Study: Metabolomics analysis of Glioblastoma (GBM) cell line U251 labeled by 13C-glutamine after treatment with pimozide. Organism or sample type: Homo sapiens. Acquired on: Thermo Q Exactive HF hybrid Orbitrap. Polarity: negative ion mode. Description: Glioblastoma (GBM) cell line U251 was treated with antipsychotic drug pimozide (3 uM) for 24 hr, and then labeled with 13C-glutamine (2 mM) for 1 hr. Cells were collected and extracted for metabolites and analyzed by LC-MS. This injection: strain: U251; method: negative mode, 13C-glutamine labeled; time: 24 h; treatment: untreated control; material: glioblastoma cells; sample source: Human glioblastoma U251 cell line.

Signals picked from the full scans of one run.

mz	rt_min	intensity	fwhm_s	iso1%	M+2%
628.558	1.31	2.3e6	2	21	-
158.046	1.31	2.1e6	3	-	-
192.034	1.32	3.0e6	2	7	5
289.069	1.32	2.1e6	2	11	28
347.075	1.32	1.6e6	2	14	33
132.012	1.32	2.5e6	2	6	3
171.043	1.33	1.7e6	1	3	29
270.797	1.35	1.8e6	3	-	-
268.800	1.35	2.4e6	3	-	-
197.808	1.36	2.3e7	3	3	46
195.811	1.36	1.8e7	3	-	-
102.957	1.36	7.5e6	20	-	-
104.954	1.36	2.6e6	20	-	-
201.802	1.36	2.2e6	3	-	-
162.041	1.38	1.3e7	2	5	1
192.051	1.38	1.7e6	2	4	-
152.986	1.38	1.7e6	1	-	-
585.929	1.39	2.9e6	6	-	-
308.098	1.39	6.1e6	4	13	3
195.051	1.39	1.8e6	4	7	-
527.969	1.39	3.5e7	4	11	2
482.960	1.39	1.4e7	2	11	4
504.942	1.39	2.7e6	3	-	-
96.960	1.39	2.4e6	16	-	-
184.986	1.39	2.2e6	3	3	-
543.941	1.39	1.9e6	4	-	-
505.988	1.39	1.2e8	3	13	3
528.471	1.39	2.3e6	3	7	-
425.080	1.40	2.0e6	2	18	-
166.975	1.40	1.9e6	3	-	-
236.023	1.40	2.4e6	3	10	-
326.064	1.41	2.9e6	3	13	33
538.960	1.41	4.6e6	4	-	-
192.034	1.41	2.1e6	4	-	-
347.075	1.41	4.2e6	2	12	32
549.951	1.41	3.9e6	4	-	-
290.087	1.41	1.7e6	3	-	-
269.054	1.42	4.3e6	2	11	30
166.018	1.43	1.0e7	2	4	4
87.009	1.44	2.3e6	5	5	-
261.072	1.45	1.6e6	2	10	-
162.839	1.46	2.6e7	4	-	-
112.040	1.47	1.8e6	3	-	-
190.018	1.47	2.0e6	3	-	-
164.836	1.48	8.3e6	4	-	-
162.023	1.48	3.2e6	2	-	-
160.842	1.48	2.8e7	4	-	-
195.811	1.49	6.4e6	4	-	-
158.847	1.49	1.7e6	4	-	-
197.808	1.49	7.6e6	4	-	-
199.805	1.49	3.7e6	4	-	-
136.044	1.50	1.8e6	2	-	-
175.036	1.50	4.4e6	1	7	-
179.049	1.50	3.1e6	1	-	-
132.030	1.50	2.8e6	1	-	-
192.034	1.52	1.7e6	2	8	3
115.004	1.53	1.0e7	2	7	10
133.014	1.53	2.0e8	2	6	10
137.028	1.53	1.3e8	2	-	-
136.024	1.53	2.1e7	2	-	-
119.017	1.53	7.3e6	2	-	-
190.973	1.53	5.1e6	2	7	33
293.031	1.53	4.6e6	2	9	12
289.017	1.53	3.8e6	2	12	22
194.986	1.53	3.5e6	2	-	-
212.955	1.54	2.0e6	2	8	30
521.982	1.54	1.1e7	5	13	4
543.965	1.54	3.9e6	5	13	-
322.044	1.56	9.3e6	2	10	2
191.020	1.56	9.9e6	2	9	11
195.033	1.56	4.9e6	2	21	3
304.034	1.57	2.7e6	1	9	-
426.022	1.58	2.4e7	2	13	3
483.981	1.58	2.9e6	2	13	34
211.001	1.58	2.2e6	1	6	-
448.004	1.58	1.6e6	2	14	-
144.030	1.59	5.1e6	2	5	-
126.020	1.59	1.8e6	2	6	-
103.004	1.59	5.8e6	1	3	-
112.986	1.60	1.7e7	21	-	-
164.836	1.61	3.8e6	2	3	11
160.842	1.61	1.3e7	2	2	93
217.083	1.61	1.7e6	1	9	-
117.019	1.62	2.4e6	1	4	-
195.811	1.62	5.1e6	3	3	-
197.808	1.62	6.2e6	3	3	46
146.046	1.63	9.2e7	2	5	1
204.004	1.63	6.4e6	1	6	30
116.035	1.63	3.4e6	2	4	-
214.033	1.63	2.8e6	1	-	-
98.025	1.63	1.9e6	2	4	-
293.099	1.63	2.4e6	1	12	-
112.040	1.65	9.1e6	2	5	-
190.018	1.65	7.1e6	2	-	-
192.033	1.65	5.1e6	1	8	5
150.031	1.66	7.9e6	1	-	-
145.014	1.66	7.2e6	1	6	2
275.088	1.66	3.9e6	1	12	-
146.983	1.66	2.9e6	1	-	-
280.105	1.66	1.9e6	1	5	-
